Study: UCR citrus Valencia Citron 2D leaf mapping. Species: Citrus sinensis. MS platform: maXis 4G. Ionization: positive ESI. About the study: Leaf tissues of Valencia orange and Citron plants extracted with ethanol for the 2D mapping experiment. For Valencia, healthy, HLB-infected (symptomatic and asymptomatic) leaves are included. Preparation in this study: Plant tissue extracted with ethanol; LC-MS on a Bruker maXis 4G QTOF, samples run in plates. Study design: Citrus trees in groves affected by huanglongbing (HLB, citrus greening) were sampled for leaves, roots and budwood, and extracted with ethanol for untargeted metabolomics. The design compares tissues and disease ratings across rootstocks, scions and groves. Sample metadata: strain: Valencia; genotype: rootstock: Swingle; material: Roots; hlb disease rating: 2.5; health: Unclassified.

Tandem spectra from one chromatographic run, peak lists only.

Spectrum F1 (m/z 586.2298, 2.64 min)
(119.0460, 3)
(147.0422, 8)
(153.0115, 3)
(174.0899, 5)
(175.0404, 17)
(176.0502, 2)
(200.1070, 5)
(207.0650, 15)
(218.1184, 23)
(228.1050, 2)
(242.1265, 3)
(263.1007, 3)
(273.0717, 10)
(274.0784, 7)
(380.1700, 94)
(381.1762, 22)
(419.1230, 3)
(586.2287, 100)

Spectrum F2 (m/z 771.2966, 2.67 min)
(105.0326, 8)
(121.0685, 13)
(122.0655, 7)
(138.0914, 6)
(177.0493, 5)
(207.0684, 6)
(224.1059, 49)
(225.1139, 7)
(226.1133, 5)
(242.1171, 18)
(273.0796, 6)
(274.0694, 6)
(368.1357, 6)
(476.1553, 7)
(512.1827, 9)
(530.1929, 16)
(531.1938, 6)
(771.2964, 100)

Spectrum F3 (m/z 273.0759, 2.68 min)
(144.0876, 10)
(147.0431, 18)
(153.0168, 100)
(154.0136, 11)
(155.0224, 7)
(171.0327, 8)
(172.0829, 10)
(180.0763, 11)
(188.0750, 14)
(200.0787, 9)
(202.0880, 33)
(210.0926, 10)
(211.1352, 9)
(217.2608, 6)
(221.0469, 5)
(256.1445, 15)
(257.1408, 11)
(261.1069, 13)

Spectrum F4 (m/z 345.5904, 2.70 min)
(85.0262, 15)
(105.0336, 86)
(106.0377, 15)
(182.0379, 14)
(210.0461, 15)
(219.0159, 35)
(220.0248, 24)
(224.1082, 100)
(225.1126, 44)
(231.0163, 15)
(234.0374, 22)
(237.0291, 25)
(243.1511, 14)
(244.9944, 16)
(250.1094, 19)
(279.0455, 15)
(287.0100, 23)
(304.0376, 16)

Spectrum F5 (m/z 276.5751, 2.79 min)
(124.9919, 17)
(134.0804, 12)
(143.0012, 14)
(147.0435, 19)
(161.0143, 22)
(175.0403, 38)
(176.0471, 12)
(179.0216, 25)
(185.0153, 13)
(203.0222, 21)
(203.0397, 14)
(203.0697, 48)
(207.0671, 100)
(208.0787, 15)
(222.0459, 36)
(248.1007, 12)
(256.0619, 31)
(265.0669, 21)

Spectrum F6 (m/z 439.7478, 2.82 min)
(123.0779, 8)
(198.0903, 8)
(199.1248, 7)
(205.0875, 9)
(216.1034, 8)
(225.0699, 9)
(275.0746, 8)
(281.1203, 8)
(312.6653, 9)
(315.2093, 8)
(319.9955, 7)
(331.0734, 7)
(386.8982, 7)
(392.9345, 7)
(402.1389, 11)
(413.8995, 8)
(438.1270, 11)
(439.7462, 100)

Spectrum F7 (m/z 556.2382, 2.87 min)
(147.0474, 18)
(159.0097, 16)
(162.0575, 33)
(175.0400, 100)
(177.0525, 20)
(197.1335, 16)
(222.0665, 16)
(230.1252, 20)
(231.1012, 56)
(245.0814, 43)
(248.1229, 18)
(287.0568, 16)
(349.1078, 18)
(393.1516, 30)
(429.1120, 24)
(493.1265, 17)
(535.1085, 18)
(537.0950, 26)

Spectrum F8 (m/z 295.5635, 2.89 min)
(81.0344, 6)
(164.9861, 8)
(175.0378, 14)
(177.0473, 7)
(184.9986, 6)
(189.0540, 100)
(190.0562, 8)
(202.9834, 9)
(218.9876, 7)
(231.1020, 7)
(237.0259, 12)
(245.0868, 13)
(259.1007, 26)
(264.9989, 8)
(280.0534, 7)
(284.0227, 7)
(284.0534, 34)
(284.2132, 8)

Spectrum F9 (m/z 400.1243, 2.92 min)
(116.0544, 4)
(123.1142, 3)
(134.0599, 47)
(135.0668, 3)
(148.0459, 3)
(152.0719, 100)
(153.0741, 12)
(167.0685, 3)
(170.0932, 3)
(229.0970, 3)
(281.0762, 3)
(288.0995, 4)
(338.1332, 4)
(350.1039, 3)
(352.2035, 5)
(367.3658, 4)
(398.1900, 3)
(400.1245, 6)

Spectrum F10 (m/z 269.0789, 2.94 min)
(105.0706, 13)
(131.0858, 5)
(167.0949, 7)
(178.9209, 5)
(183.0832, 7)
(185.0039, 6)
(205.0028, 4)
(227.0441, 7)
(227.0665, 7)
(229.0561, 6)
(251.0940, 7)
(269.0771, 100)

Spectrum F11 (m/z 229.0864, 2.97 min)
(115.0571, 3)
(128.9540, 3)
(130.9849, 3)
(131.0482, 4)
(147.0482, 4)
(153.1000, 4)
(153.9572, 3)
(173.0579, 5)
(175.0389, 23)
(183.0787, 3)
(187.0369, 11)
(188.0467, 5)
(189.0530, 10)
(199.0138, 3)
(201.0548, 6)
(213.0937, 4)
(214.0659, 4)
(229.0882, 100)

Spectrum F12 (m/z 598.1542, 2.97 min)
(177.0336, 10)
(207.0673, 6)
(230.0340, 7)
(233.0594, 7)
(258.0390, 11)
(259.0369, 11)
(273.0598, 100)
(274.0581, 11)
(275.0715, 9)
(306.0808, 10)
(337.1058, 17)
(451.0916, 12)
(452.1086, 7)
(573.1163, 5)
(580.1451, 34)
(581.1437, 11)
(582.1280, 9)
(598.1489, 19)

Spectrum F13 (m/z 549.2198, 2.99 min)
(81.0691, 18)
(177.0936, 18)
(208.0708, 23)
(229.0890, 21)
(291.1275, 19)
(309.1396, 22)
(315.1229, 32)
(357.1359, 40)
(381.1430, 47)
(393.1558, 26)
(399.2360, 19)
(411.1693, 63)
(447.1672, 19)
(477.1773, 25)
(495.1913, 26)
(513.1948, 100)
(526.9932, 32)
(531.2140, 19)

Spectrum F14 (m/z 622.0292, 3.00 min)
(105.0342, 5)
(171.1156, 5)
(183.1151, 6)
(207.0623, 12)
(212.9119, 5)
(213.0873, 12)
(224.1068, 19)
(225.1088, 6)
(242.1151, 12)
(245.0861, 11)
(317.0735, 13)
(325.1804, 6)
(337.1209, 6)
(439.2419, 8)
(457.2597, 18)
(540.0123, 6)
(558.0202, 8)
(622.0320, 100)

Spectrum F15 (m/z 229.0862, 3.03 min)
(127.0171, 5)
(135.9427, 3)
(142.0772, 4)
(163.0401, 6)
(166.0802, 5)
(175.0441, 24)
(185.0572, 6)
(186.9538, 7)
(187.0407, 4)
(187.9641, 4)
(188.0426, 4)
(201.0906, 6)
(202.0019, 5)
(211.0620, 4)
(212.0794, 4)
(214.0579, 4)
(215.0789, 7)
(229.0883, 100)

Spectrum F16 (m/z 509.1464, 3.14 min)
(105.0369, 38)
(149.0650, 18)
(155.0867, 18)
(174.0574, 31)
(175.0409, 29)
(202.0907, 28)
(214.0613, 19)
(224.1065, 50)
(230.0906, 21)
(242.1208, 64)
(244.0977, 72)
(247.0965, 72)
(264.0996, 45)
(283.2041, 18)
(289.0489, 33)
(426.1565, 43)
(468.1639, 100)
(505.4711, 18)

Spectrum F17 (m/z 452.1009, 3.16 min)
(119.0513, 3)
(175.0378, 21)
(176.0440, 3)
(187.0398, 19)
(187.1166, 3)
(203.0700, 100)
(204.0711, 9)
(205.0885, 4)
(245.0477, 3)
(245.0811, 43)
(246.0842, 7)
(273.0611, 13)
(288.0872, 22)
(289.0865, 6)
(311.1496, 3)
(329.1395, 3)
(389.0882, 3)
(452.1020, 8)

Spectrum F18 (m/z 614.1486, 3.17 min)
(130.0490, 12)
(177.0326, 48)
(189.0540, 21)
(231.0424, 20)
(233.0617, 10)
(247.0426, 8)
(249.0347, 69)
(273.0586, 100)
(274.0632, 27)
(289.0535, 39)
(290.0579, 14)
(306.0764, 11)
(307.0870, 11)
(364.0754, 9)
(521.1043, 12)
(580.1500, 22)
(596.1434, 9)
(614.1523, 46)

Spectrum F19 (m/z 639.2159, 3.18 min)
(177.0345, 14)
(180.0802, 10)
(181.0894, 16)
(193.0915, 10)
(195.1033, 23)
(207.0692, 14)
(214.0626, 11)
(226.0695, 60)
(227.0751, 17)
(240.0839, 10)
(281.1444, 10)
(306.0771, 11)
(314.1228, 20)
(404.0990, 9)
(621.2003, 42)
(622.2073, 16)
(623.2150, 9)
(639.2155, 100)

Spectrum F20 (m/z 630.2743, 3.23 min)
(119.0892, 7)
(133.1057, 6)
(165.0974, 7)
(171.1196, 7)
(193.1029, 8)
(223.1421, 7)
(225.1082, 7)
(229.1032, 7)
(330.2046, 7)
(361.1776, 7)
(420.2697, 7)
(445.2421, 10)
(447.2620, 8)
(502.1482, 7)
(568.2596, 12)
(569.2805, 8)
(627.2423, 8)
(630.2726, 100)

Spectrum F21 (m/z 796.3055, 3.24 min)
(105.0331, 10)
(127.0373, 3)
(145.0516, 5)
(207.0680, 3)
(208.0685, 2)
(213.0882, 2)
(224.1074, 100)
(225.1112, 15)
(242.1174, 72)
(243.1221, 15)
(271.0849, 2)
(289.0905, 2)
(451.1441, 2)
(656.2296, 11)
(692.1976, 3)
(692.2493, 12)
(693.2602, 3)
(796.3047, 16)

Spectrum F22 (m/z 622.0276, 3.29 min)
(164.1488, 5)
(207.0657, 13)
(213.0957, 8)
(217.0802, 5)
(224.1107, 7)
(229.0890, 6)
(248.9195, 5)
(263.0779, 5)
(281.1411, 6)
(393.9649, 10)
(395.2174, 6)
(457.9856, 6)
(477.9756, 6)
(498.1925, 6)
(540.0059, 11)
(557.9996, 5)
(620.2552, 5)
(622.0263, 100)

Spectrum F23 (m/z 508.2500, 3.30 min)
(149.0988, 88)
(161.0595, 40)
(161.0935, 34)
(170.0608, 34)
(175.1081, 38)
(177.0966, 57)
(187.1138, 34)
(239.1125, 46)
(242.1167, 45)
(341.2042, 46)
(367.1906, 35)
(369.2071, 42)
(385.1962, 47)
(425.2397, 46)
(469.2206, 35)
(487.2314, 60)
(505.2451, 100)
(506.2527, 55)

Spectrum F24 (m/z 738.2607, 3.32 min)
(85.0281, 2)
(105.0344, 17)
(145.0483, 2)
(195.0357, 2)
(200.0661, 2)
(213.0387, 2)
(224.1079, 100)
(225.1098, 14)
(231.0493, 3)
(237.1751, 2)
(242.1190, 63)
(243.1210, 5)
(357.0804, 4)
(375.0903, 3)
(393.0783, 2)
(550.9307, 2)
(634.2043, 5)
(738.2643, 3)

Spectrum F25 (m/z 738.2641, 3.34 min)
(105.0315, 15)
(163.0758, 7)
(202.0838, 6)
(219.1807, 6)
(224.1066, 100)
(225.1094, 13)
(242.1181, 39)
(243.1207, 10)
(273.0721, 6)
(330.0866, 7)
(341.0180, 5)
(345.1337, 9)
(375.1416, 8)
(381.1088, 5)
(382.1734, 6)
(538.2007, 5)
(635.2153, 7)
(735.2142, 7)

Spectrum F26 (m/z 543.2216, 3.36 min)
(139.0812, 7)
(165.0688, 13)
(177.0503, 7)
(229.0844, 7)
(259.0976, 8)
(429.1927, 39)
(447.1990, 13)
(451.5005, 7)
(461.2287, 9)
(498.5005, 8)
(499.5048, 7)
(500.2617, 7)
(507.2288, 8)
(507.4968, 17)
(509.9959, 14)
(519.0198, 8)
(525.2060, 16)
(543.2169, 100)

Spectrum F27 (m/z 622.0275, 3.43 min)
(137.0497, 5)
(179.0907, 6)
(180.0915, 5)
(235.0795, 5)
(243.9399, 6)
(259.1518, 6)
(269.9372, 6)
(274.9333, 5)
(317.0621, 5)
(334.9306, 5)
(393.9819, 9)
(411.2397, 8)
(414.1074, 5)
(457.2572, 14)
(458.0060, 5)
(475.9837, 5)
(619.1534, 6)
(622.0251, 100)

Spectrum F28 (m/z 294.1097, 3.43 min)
(128.0267, 10)
(133.0410, 10)
(159.0993, 8)
(162.1359, 10)
(172.0776, 20)
(173.9687, 8)
(182.9845, 8)
(202.0862, 22)
(203.0842, 8)
(218.0701, 12)
(250.0576, 9)
(256.1288, 9)
(257.0810, 10)
(272.0561, 9)
(274.1071, 9)
(275.1502, 17)
(280.1481, 9)
(294.1115, 100)

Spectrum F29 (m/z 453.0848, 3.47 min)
(175.0413, 5)
(187.0384, 10)
(188.0404, 2)
(189.1253, 1)
(203.0707, 100)
(203.1773, 1)
(204.0738, 9)
(242.1237, 1)
(245.0811, 30)
(246.0844, 4)
(247.0874, 2)
(453.0855, 5)

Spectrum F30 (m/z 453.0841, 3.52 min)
(145.0523, 9)
(175.0415, 11)
(187.0351, 14)
(196.0799, 6)
(203.0710, 100)
(245.0837, 29)
(246.0788, 8)
(273.0645, 18)
(274.0674, 8)
(288.0509, 13)
(288.0884, 69)
(289.0474, 6)
(289.0912, 28)
(290.0759, 8)
(381.1487, 8)
(449.3251, 7)
(450.1384, 16)
(451.1444, 11)

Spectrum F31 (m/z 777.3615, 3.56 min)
(183.1465, 14)
(205.0992, 8)
(207.0643, 8)
(211.1454, 24)
(215.1395, 7)
(224.1056, 20)
(225.1122, 12)
(242.1211, 15)
(243.1227, 7)
(294.1845, 19)
(312.1956, 13)
(335.1381, 20)
(369.1218, 8)
(371.1180, 7)
(443.2389, 8)
(759.3578, 9)
(760.3237, 9)
(777.3600, 100)

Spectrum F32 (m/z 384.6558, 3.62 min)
(119.0498, 10)
(123.0889, 9)
(136.0777, 18)
(149.0623, 9)
(149.1378, 9)
(169.1394, 9)
(207.1364, 10)
(225.0675, 17)
(239.1402, 18)
(251.1468, 11)
(312.1006, 15)
(339.1203, 9)
(343.0356, 9)
(355.1946, 9)
(360.2400, 9)
(363.1435, 12)
(382.1228, 9)
(384.6547, 100)

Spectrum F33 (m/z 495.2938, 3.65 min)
(119.0888, 7)
(137.0993, 6)
(147.1158, 10)
(156.0761, 7)
(172.0902, 7)
(245.0830, 100)
(246.0780, 13)
(247.0824, 9)
(261.1356, 6)
(272.0712, 7)
(278.9728, 8)
(373.2475, 7)
(391.2462, 7)
(392.2596, 8)
(435.2755, 18)
(438.2394, 7)
(493.1502, 20)
(495.2978, 19)

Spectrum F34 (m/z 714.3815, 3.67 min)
(85.0319, 14)
(133.1024, 22)
(169.1332, 41)
(171.1158, 14)
(187.0344, 14)
(198.0610, 16)
(224.1118, 15)
(240.1882, 15)
(255.1792, 17)
(265.1387, 14)
(298.1798, 17)
(420.0884, 18)
(500.2624, 35)
(511.1656, 15)
(518.2590, 15)
(520.6963, 15)
(615.3228, 15)
(714.3878, 100)

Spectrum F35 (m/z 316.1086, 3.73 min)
(76.0218, 21)
(105.0338, 27)
(149.0583, 100)
(149.1834, 13)
(155.0840, 11)
(170.0239, 12)
(229.1277, 12)
(245.0636, 15)
(246.0417, 49)
(249.1104, 13)
(256.0591, 26)
(260.0604, 13)
(285.0666, 16)
(288.0503, 22)
(294.0770, 11)
(303.0714, 53)
(308.0765, 15)
(316.1060, 47)

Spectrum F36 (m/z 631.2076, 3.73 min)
(161.1318, 7)
(256.0584, 6)
(281.0577, 4)
(324.1226, 44)
(325.1257, 5)
(465.2274, 9)
(481.2563, 6)
(483.2347, 18)
(497.2496, 13)
(507.2377, 4)
(525.2453, 100)
(526.2562, 25)
(527.2518, 8)
(539.2671, 5)
(540.2646, 4)
(567.2580, 13)
(568.2618, 5)
(629.2609, 20)

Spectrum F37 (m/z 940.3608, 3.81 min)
(105.0341, 16)
(121.0987, 3)
(169.0676, 3)
(195.0836, 5)
(207.0606, 3)
(213.0919, 18)
(214.0969, 4)
(224.1080, 100)
(225.1070, 18)
(242.1183, 57)
(243.1233, 12)
(337.1048, 4)
(375.1447, 5)
(395.1857, 5)
(419.1949, 3)
(643.2761, 3)
(809.2983, 3)
(938.7808, 3)

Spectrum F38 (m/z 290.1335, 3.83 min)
(130.0626, 42)
(142.0662, 29)
(200.1073, 61)
(201.1121, 27)
(228.1006, 15)
(230.0479, 17)
(231.0423, 25)
(233.1118, 53)
(234.1123, 23)
(245.0839, 90)
(258.0444, 26)
(259.0400, 15)
(270.1451, 48)
(273.0666, 61)
(274.0713, 16)
(288.0875, 85)
(288.1542, 24)
(290.1301, 100)

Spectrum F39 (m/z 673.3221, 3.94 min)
(157.1050, 13)
(171.1166, 12)
(181.1001, 12)
(183.1176, 13)
(199.1124, 12)
(209.1308, 14)
(223.1470, 17)
(243.0977, 15)
(325.2185, 100)
(360.1800, 20)
(393.2415, 16)
(405.2427, 20)
(465.3026, 30)
(533.2394, 80)
(534.2407, 19)
(569.3201, 18)
(570.3248, 13)
(673.3145, 12)

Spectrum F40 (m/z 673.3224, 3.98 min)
(119.0860, 14)
(125.0679, 11)
(141.0893, 10)
(155.0867, 14)
(185.1329, 11)
(211.1506, 28)
(223.1462, 10)
(231.1199, 11)
(325.2207, 21)
(393.2431, 20)
(429.2255, 20)
(447.2870, 15)
(465.2994, 39)
(466.3050, 28)
(533.2364, 100)
(534.2481, 18)
(667.3943, 10)
(671.2844, 11)

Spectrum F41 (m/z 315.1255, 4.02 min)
(105.0358, 12)
(142.0664, 8)
(147.0868, 7)
(149.0602, 100)
(150.0656, 14)
(171.0653, 9)
(175.0995, 11)
(189.0198, 9)
(193.1082, 10)
(202.0782, 10)
(205.0552, 8)
(236.1039, 11)
(240.0835, 8)
(264.3056, 13)
(266.1096, 10)
(271.8018, 9)
(282.0772, 14)
(283.0906, 8)

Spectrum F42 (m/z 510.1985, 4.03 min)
(119.0481, 7)
(127.0381, 8)
(129.0671, 7)
(160.0758, 21)
(173.1342, 10)
(176.0710, 63)
(188.0718, 59)
(189.0483, 9)
(223.0860, 7)
(226.1155, 7)
(244.1343, 55)
(245.1369, 7)
(262.1434, 100)
(263.1434, 20)
(328.1592, 7)
(499.0735, 7)
(499.2082, 7)
(510.2051, 9)

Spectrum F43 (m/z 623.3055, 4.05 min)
(167.0650, 38)
(171.1183, 43)
(185.1295, 54)
(196.1185, 53)
(199.1561, 52)
(261.1492, 41)
(270.1525, 41)
(324.1662, 45)
(325.2176, 47)
(381.2424, 58)
(413.9693, 46)
(441.2232, 59)
(441.2632, 98)
(459.2839, 100)
(460.2714, 50)
(471.2331, 85)
(489.2512, 40)
(558.0195, 63)

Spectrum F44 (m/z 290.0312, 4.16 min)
(142.1330, 4)
(155.8088, 3)
(160.0359, 7)
(184.0439, 3)
(187.0524, 5)
(216.0640, 7)
(217.1207, 3)
(227.0641, 3)
(230.0439, 10)
(244.0604, 7)
(245.0697, 15)
(251.0663, 4)
(270.0233, 14)
(273.0637, 99)
(274.0651, 21)
(288.0406, 7)
(288.0866, 100)
(290.0304, 60)

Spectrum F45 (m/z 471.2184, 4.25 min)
(161.0569, 5)
(211.1567, 3)
(227.0916, 11)
(233.1099, 3)
(235.1451, 3)
(245.1367, 5)
(252.7129, 3)
(267.1198, 5)
(268.1219, 3)
(296.2090, 3)
(309.8107, 3)
(313.2189, 3)
(317.1158, 3)
(351.1143, 3)
(409.2201, 3)
(425.1972, 4)
(469.1494, 3)
(471.2200, 100)

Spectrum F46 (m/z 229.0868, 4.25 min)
(117.0630, 6)
(123.1423, 10)
(128.9458, 6)
(131.0506, 14)
(147.0481, 12)
(155.0878, 6)
(159.0474, 15)
(163.0298, 7)
(171.0439, 6)
(175.0354, 11)
(181.9492, 6)
(183.0859, 7)
(186.0683, 6)
(186.9489, 6)
(187.0351, 6)
(213.0577, 9)
(216.0625, 8)
(229.0879, 100)

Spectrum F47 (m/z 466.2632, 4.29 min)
(116.0622, 14)
(133.1023, 23)
(145.1033, 15)
(147.1197, 14)
(161.0574, 14)
(169.0885, 25)
(170.0858, 22)
(187.0970, 21)
(200.0735, 13)
(245.1087, 12)
(245.1367, 100)
(246.1419, 19)
(361.2204, 13)
(373.1824, 32)
(431.2294, 69)
(432.2411, 17)
(452.6802, 16)
(464.2782, 16)

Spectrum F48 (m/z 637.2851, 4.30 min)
(157.1003, 5)
(161.0613, 9)
(187.1083, 4)
(187.1467, 5)
(335.1627, 4)
(351.1977, 5)
(353.1760, 6)
(353.2021, 4)
(371.1830, 8)
(371.2271, 5)
(372.1909, 4)
(379.1908, 5)
(397.2013, 4)
(415.2115, 42)
(416.2130, 9)
(457.2214, 8)
(475.2310, 100)
(476.2379, 26)

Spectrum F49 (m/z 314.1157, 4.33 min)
(77.0429, 11)
(135.0441, 11)
(140.0609, 13)
(149.0416, 18)
(149.0603, 100)
(159.0787, 11)
(164.0874, 13)
(183.0695, 21)
(189.0543, 17)
(190.0092, 17)
(195.0805, 11)
(199.0345, 11)
(204.0727, 18)
(207.1073, 15)
(216.0928, 14)
(231.0692, 13)
(245.1015, 15)
(251.0950, 11)

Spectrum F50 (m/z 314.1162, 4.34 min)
(116.0562, 9)
(121.0291, 16)
(126.1624, 8)
(149.0362, 8)
(149.0596, 100)
(150.0635, 18)
(157.0460, 8)
(187.1155, 9)
(207.0917, 9)
(212.0959, 12)
(220.1012, 9)
(224.0901, 9)
(242.0932, 8)
(260.0946, 8)
(263.0814, 11)
(291.1013, 10)
(293.0824, 10)
(314.1136, 9)

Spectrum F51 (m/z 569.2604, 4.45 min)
(159.0430, 7)
(185.0988, 13)
(191.1085, 8)
(207.0623, 9)
(212.9236, 8)
(225.0921, 8)
(255.1340, 8)
(257.1012, 7)
(281.7926, 9)
(296.1243, 100)
(297.1289, 12)
(298.1366, 9)
(301.1608, 12)
(345.1477, 7)
(387.1294, 9)
(435.0158, 7)
(478.1751, 7)
(481.1391, 7)

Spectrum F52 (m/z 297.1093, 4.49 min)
(90.9771, 5)
(99.0426, 6)
(121.0667, 13)
(133.0655, 6)
(153.1291, 6)
(173.0945, 5)
(177.0962, 9)
(223.0271, 7)
(232.1021, 6)
(250.9317, 6)
(253.0762, 9)
(266.1302, 7)
(269.1232, 6)
(273.0981, 7)
(281.1532, 5)
(282.0977, 15)
(295.1103, 11)
(297.1114, 100)

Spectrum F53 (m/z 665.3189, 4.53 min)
(85.0699, 5)
(130.0462, 4)
(167.0849, 4)
(197.1310, 6)
(210.0130, 5)
(211.1526, 4)
(243.0980, 100)
(244.0588, 5)
(244.0999, 22)
(272.1392, 4)
(324.1593, 27)
(325.1640, 8)
(364.1074, 6)
(364.1503, 48)
(365.1555, 13)
(377.0543, 5)
(403.2582, 4)
(534.1404, 5)

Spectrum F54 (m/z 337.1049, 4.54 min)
(148.0527, 5)
(149.0273, 5)
(185.0596, 7)
(186.0013, 6)
(195.1081, 5)
(211.1012, 5)
(211.9837, 5)
(215.0732, 10)
(237.0714, 14)
(252.9714, 8)
(268.0762, 10)
(284.8255, 5)
(294.1075, 6)
(295.0603, 7)
(296.0922, 6)
(312.0606, 5)
(335.1722, 9)
(337.1006, 100)

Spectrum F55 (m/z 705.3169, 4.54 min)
(135.0796, 18)
(138.0237, 14)
(141.0600, 16)
(152.0421, 15)
(203.0545, 24)
(224.1172, 14)
(233.0815, 20)
(243.0979, 100)
(244.1058, 49)
(364.1467, 86)
(365.1594, 26)
(367.1311, 14)
(390.0994, 20)
(401.9972, 17)
(442.1859, 12)
(568.7900, 14)
(682.5319, 13)
(701.6118, 15)

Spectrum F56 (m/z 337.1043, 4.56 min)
(90.9727, 4)
(109.1019, 4)
(161.0179, 5)
(173.9877, 6)
(204.0880, 6)
(225.0777, 4)
(231.1127, 5)
(244.0528, 5)
(248.9181, 5)
(282.0983, 19)
(291.1024, 9)
(309.8581, 4)
(311.0964, 5)
(317.0565, 4)
(321.0871, 5)
(331.1768, 4)
(335.2162, 4)
(337.1084, 100)

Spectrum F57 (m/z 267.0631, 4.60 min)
(98.1055, 4)
(105.0326, 7)
(115.0754, 6)
(177.0677, 4)
(189.1688, 6)
(205.1283, 7)
(250.1003, 5)
(251.1790, 8)
(251.2044, 6)
(265.1081, 6)
(265.1373, 5)
(267.0649, 100)

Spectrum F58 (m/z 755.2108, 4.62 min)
(132.9908, 16)
(190.9753, 15)
(235.1123, 18)
(245.0786, 15)
(267.0371, 33)
(267.0643, 100)
(268.0654, 22)
(285.0756, 65)
(288.0935, 15)
(309.0894, 15)
(370.1208, 14)
(399.7084, 14)
(413.2519, 17)
(511.1317, 30)
(512.1439, 17)
(520.6931, 18)
(676.6379, 16)
(753.4238, 28)

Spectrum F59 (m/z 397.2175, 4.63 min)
(145.0661, 7)
(155.0863, 13)
(157.0656, 5)
(158.0723, 8)
(171.0824, 7)
(173.0966, 23)
(185.0947, 5)
(195.0783, 5)
(197.0969, 13)
(199.1116, 12)
(219.0807, 5)
(223.1145, 5)
(237.1251, 6)
(265.1602, 21)
(289.1556, 6)
(303.1382, 100)
(304.1411, 14)
(397.2154, 21)

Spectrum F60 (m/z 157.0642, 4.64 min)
(115.0585, 7)
(124.9882, 8)
(128.0598, 9)
(129.0701, 4)
(131.0506, 5)
(155.0572, 4)
(157.0645, 100)

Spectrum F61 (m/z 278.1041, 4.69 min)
(79.0554, 3)
(81.0311, 3)
(90.0195, 3)
(104.0546, 4)
(113.0584, 35)
(115.0050, 3)
(121.0291, 31)
(148.0406, 6)
(151.0385, 3)
(165.9535, 3)
(166.0504, 100)
(167.0290, 3)
(167.0535, 15)
(189.0532, 4)
(220.0646, 4)
(232.9729, 3)
(254.0691, 3)
(278.1044, 46)

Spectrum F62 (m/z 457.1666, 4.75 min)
(84.9605, 5)
(139.0232, 5)
(147.0492, 6)
(174.0578, 5)
(175.0409, 16)
(187.0502, 6)
(215.0691, 8)
(228.0521, 5)
(228.1010, 100)
(229.0866, 68)
(230.0975, 6)
(231.0645, 7)
(231.0863, 6)
(231.1055, 6)
(253.0872, 6)
(409.1729, 5)
(439.1132, 6)
(457.1631, 6)

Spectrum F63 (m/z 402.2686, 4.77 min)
(119.0135, 21)
(119.0834, 12)
(133.0979, 12)
(137.0266, 100)
(138.0248, 9)
(145.0597, 12)
(151.0593, 9)
(163.1543, 15)
(168.0859, 10)
(175.0396, 15)
(179.0388, 10)
(194.1102, 9)
(227.1203, 9)
(267.0570, 10)
(284.1031, 13)
(287.1645, 12)
(337.0791, 9)
(379.2223, 12)

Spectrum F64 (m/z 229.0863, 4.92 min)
(131.0508, 11)
(141.0644, 9)
(145.0912, 5)
(147.0445, 5)
(153.0518, 4)
(158.0635, 8)
(163.9404, 4)
(165.9264, 11)
(175.0372, 26)
(183.9674, 5)
(187.0233, 6)
(187.0787, 5)
(188.0802, 7)
(201.0873, 6)
(204.9720, 4)
(229.0879, 100)

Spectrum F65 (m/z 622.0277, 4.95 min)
(97.1079, 5)
(133.0887, 7)
(191.0768, 5)
(219.0607, 5)
(238.1635, 5)
(243.9435, 5)
(245.9357, 5)
(247.9287, 7)
(316.8594, 5)
(324.0851, 11)
(393.9699, 5)
(448.7928, 5)
(477.9950, 7)
(520.3207, 6)
(540.0017, 23)
(572.2435, 6)
(585.3369, 6)
(622.0292, 100)

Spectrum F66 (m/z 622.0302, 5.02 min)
(187.1392, 6)
(204.9754, 10)
(242.1262, 8)
(245.0821, 6)
(275.1567, 7)
(319.1418, 7)
(328.0551, 6)
(344.1416, 7)
(371.9732, 7)
(375.0200, 7)
(397.0323, 7)
(403.1871, 6)
(455.9892, 6)
(499.2131, 8)
(540.0031, 12)
(582.2585, 10)
(585.1980, 8)
(622.0310, 100)

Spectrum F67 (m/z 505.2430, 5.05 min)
(159.1142, 20)
(161.0619, 51)
(169.1028, 18)
(217.0900, 22)
(243.0999, 21)
(245.1217, 27)
(309.1440, 20)
(339.1941, 17)
(341.2142, 22)
(367.1893, 38)
(369.2127, 28)
(385.2007, 31)
(386.2020, 22)
(437.2063, 20)
(443.2365, 17)
(469.2214, 20)
(487.2349, 43)
(505.2397, 100)

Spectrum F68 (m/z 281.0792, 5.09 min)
(81.0721, 15)
(90.9747, 8)
(125.0644, 11)
(131.0540, 12)
(168.0847, 14)
(181.0895, 11)
(187.1449, 8)
(199.0880, 12)
(205.0535, 11)
(205.0789, 17)
(209.1908, 9)
(210.9622, 9)
(216.0387, 14)
(217.0970, 10)
(220.1329, 8)
(223.0740, 13)
(234.0962, 12)
(281.0768, 100)

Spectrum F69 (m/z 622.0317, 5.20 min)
(109.0289, 8)
(149.0984, 11)
(204.9705, 9)
(206.9716, 7)
(225.9255, 9)
(254.9305, 9)
(255.2166, 10)
(267.1717, 7)
(313.1534, 7)
(337.1076, 10)
(363.2618, 13)
(387.2542, 6)
(415.9806, 7)
(437.2856, 7)
(449.2905, 7)
(524.2377, 7)
(581.9720, 7)
(622.0297, 100)

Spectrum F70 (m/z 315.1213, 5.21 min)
(149.0288, 9)
(149.0587, 100)
(182.9326, 10)
(192.1025, 11)
(195.1431, 8)
(224.0976, 7)
(237.0600, 13)
(239.1496, 9)
(250.1411, 8)
(253.1151, 12)
(253.9473, 10)
(255.1456, 8)
(269.0909, 7)
(270.1466, 13)
(282.1166, 11)
(290.1537, 10)
(291.0927, 13)
(313.1076, 9)

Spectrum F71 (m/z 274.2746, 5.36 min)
(123.0791, 2)
(145.9258, 2)
(147.0472, 2)
(169.0639, 2)
(175.1561, 2)
(184.0858, 2)
(203.9701, 2)
(205.0404, 2)
(213.1299, 2)
(214.0680, 4)
(215.0509, 2)
(226.0845, 2)
(229.0865, 43)
(230.0890, 4)
(243.0780, 2)
(262.0475, 3)
(272.0815, 2)
(274.2728, 100)

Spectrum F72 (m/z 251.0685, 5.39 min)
(158.1697, 1)
(251.0687, 100)

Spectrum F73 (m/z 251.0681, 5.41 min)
(135.0627, 1)
(251.0685, 100)

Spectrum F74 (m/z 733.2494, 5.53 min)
(175.0389, 12)
(229.0874, 100)
(230.0914, 15)
(319.1197, 12)
(327.0550, 20)
(345.0614, 29)
(346.0615, 12)
(363.0764, 43)
(365.1112, 20)
(505.1682, 24)
(505.6644, 21)
(514.1762, 27)
(514.6744, 42)
(515.1777, 17)
(619.2090, 94)
(619.7097, 58)
(620.2119, 33)
(620.7155, 16)
